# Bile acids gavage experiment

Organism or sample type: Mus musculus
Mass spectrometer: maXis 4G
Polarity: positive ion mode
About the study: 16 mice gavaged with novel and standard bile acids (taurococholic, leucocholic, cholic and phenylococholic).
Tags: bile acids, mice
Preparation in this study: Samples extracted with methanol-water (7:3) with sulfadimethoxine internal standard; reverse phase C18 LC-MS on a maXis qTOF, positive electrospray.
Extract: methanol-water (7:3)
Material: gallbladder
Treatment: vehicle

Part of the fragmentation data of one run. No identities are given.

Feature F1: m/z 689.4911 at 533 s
124.9996 22
184.0729 342
317.2129 25
327.2267 52
335.2183 65
336.2344 23
353.2255 66
391.2402 67
409.2548 148
410.2633 30
685.4461 20
686.4702 185
687.4789 218
689.4950 999

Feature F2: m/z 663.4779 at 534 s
391.2456 62
409.2540 991
410.2579 192
411.2593 46
661.4765 44
663.4778 999

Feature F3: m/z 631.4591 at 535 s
150.0715 52
251.1214 53
288.2076 52
319.2192 82
327.2246 999
328.2235 230
333.1930 73
335.2141 100
337.2618 81
349.1870 73
393.3453 54
442.1529 47
629.4340 102
631.4520 103

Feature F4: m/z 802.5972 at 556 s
101.0597 94
133.0866 196
177.1098 117
184.0703 999
185.0764 80
187.0824 53
189.1506 56
221.1390 60
226.9445 86
270.9721 54
277.1900 54
361.2372 55
389.1269 58
475.2861 54

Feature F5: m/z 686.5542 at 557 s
89.0556 77
99.0433 52
107.0878 78
109.0962 63
113.0602 67
136.1176 65
139.0759 68
184.0728 999
209.0702 79
209.1885 53
269.1786 65
303.2654 67
339.2926 132
407.1982 56

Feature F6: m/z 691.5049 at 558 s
158.9635 44
184.0718 999
185.0797 53
191.1323 40
200.9493 47
226.9489 81
353.2341 71
362.9221 56
409.2521 45
410.2457 40
689.4847 41
691.5083 280

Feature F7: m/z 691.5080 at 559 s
90.9780 50
184.0735 999
184.8911 41
185.0818 49
226.9501 108
255.1273 44
339.2827 59
363.1920 45
409.2621 56
688.4718 44
691.5043 340

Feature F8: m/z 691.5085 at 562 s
133.0860 40
147.1019 36
169.0864 42
176.0676 37
184.0736 765
216.9198 50
217.0815 49
226.9485 101
285.9240 51
352.8995 51
409.2536 551
410.2608 96
689.4830 65
691.5091 999

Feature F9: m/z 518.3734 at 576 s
149.0955 44
203.0613 44
249.0627 70
305.1261 363
306.1319 107
361.1881 999
362.1961 256
417.2499 533
418.2540 146
473.3149 146
474.3350 46

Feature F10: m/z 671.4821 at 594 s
137.0569 66
151.1113 50
200.9564 51
226.9464 52
333.1928 63
335.2182 269
336.2208 61
337.2684 97
369.1840 52
391.2436 130
603.4451 51
669.4641 75
669.5196 54
671.4788 999

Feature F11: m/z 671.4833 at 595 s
131.0922 34
171.0107 39
216.9218 41
335.2158 288
336.2237 68
338.2737 39
339.2278 55
391.2320 77
392.3006 54
507.4005 41
532.3522 62
669.4771 49
669.5345 58
671.4822 999

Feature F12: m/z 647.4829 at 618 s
125.0589 102
193.0483 61
284.0260 54
291.1509 67
305.0934 55
313.2689 81
333.1973 56
335.2154 567
336.2212 72
369.2085 55
390.2371 64
391.2361 273
645.4653 487
647.4843 999

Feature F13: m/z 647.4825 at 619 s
171.0104 69
172.0116 60
195.0962 67
219.0375 59
226.9442 86
313.2745 79
314.2705 76
333.1965 104
335.2186 147
363.2075 62
391.2410 239
392.2445 57
645.4648 635
647.4795 999

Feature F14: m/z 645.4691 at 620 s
171.0173 230
199.0066 220
216.9165 99
218.0243 94
218.9150 90
251.1206 141
285.1106 108
293.2066 162
313.2779 131
333.2005 245
335.2150 201
389.2335 164
643.4948 119
645.4715 999

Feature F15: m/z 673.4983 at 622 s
183.0992 67
213.1096 49
311.1817 48
313.1685 67
333.2035 223
335.1747 49
335.2098 200
389.2218 185
391.2406 185
392.2430 49
533.3768 56
606.4698 176
671.4822 684
673.5001 999

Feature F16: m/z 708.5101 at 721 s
237.1004 45
439.1996 120
495.2666 785
496.2661 245
551.3259 999
552.3281 325
607.3904 741
608.3937 363
609.4138 47
639.4939 64
663.4492 596
664.4535 234
665.4650 87
708.5142 56

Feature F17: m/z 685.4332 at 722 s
609.3994 6
685.4346 999

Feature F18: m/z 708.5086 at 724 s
439.1970 74
495.2644 557
496.2647 144
551.3277 999
552.3318 304
553.3380 72
607.3906 962
608.3936 366
609.4044 89
663.4555 710
664.4573 206
665.4699 63

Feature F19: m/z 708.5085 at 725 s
439.1998 85
495.2647 777
496.2668 226
497.2700 44
551.3286 999
552.3296 387
553.3325 57
607.3917 923
608.3952 380
609.3946 70
663.4545 513
664.4564 248
665.4590 62

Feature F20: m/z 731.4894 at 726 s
181.0809 47
665.5759 56
686.4388 540
687.4466 999
688.4496 289

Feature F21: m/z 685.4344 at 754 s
137.0594 42
155.1782 43
156.0154 46
181.0831 79
237.1048 40
272.1088 40
309.0852 42
311.1471 57
329.1581 55
406.0706 42
615.4950 256
616.5119 139
683.6188 53
685.4374 999

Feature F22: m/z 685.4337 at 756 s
137.0599 56
158.9723 56
171.0159 70
181.0898 110
193.0855 70
221.0746 59
293.0673 73
310.9624 73
341.1620 69
370.1483 59
413.1777 73
615.5060 282
616.4989 167
685.4372 999

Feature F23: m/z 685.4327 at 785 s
149.0908 57
158.9711 67
177.0839 59
191.0319 69
195.0682 68
202.0565 57
210.1147 56
217.1060 70
226.9545 84
349.2170 57
353.1960 57
411.2699 57
472.1840 73
685.4349 999

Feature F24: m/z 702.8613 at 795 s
158.9652 127
226.9504 999
227.9515 46
294.9395 72
362.9233 251
430.9108 85

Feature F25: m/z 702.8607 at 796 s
158.9624 150
226.9503 999
227.9541 58
294.9360 59
362.9251 115
430.9125 64

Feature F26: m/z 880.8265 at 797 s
90.9763 60
158.9651 152
200.9535 203
226.9506 999
227.9568 65
269.9575 68
336.9244 979
362.9235 166
404.9083 305
472.8953 422
474.8961 66
540.8918 226
608.8671 61
650.8571 67
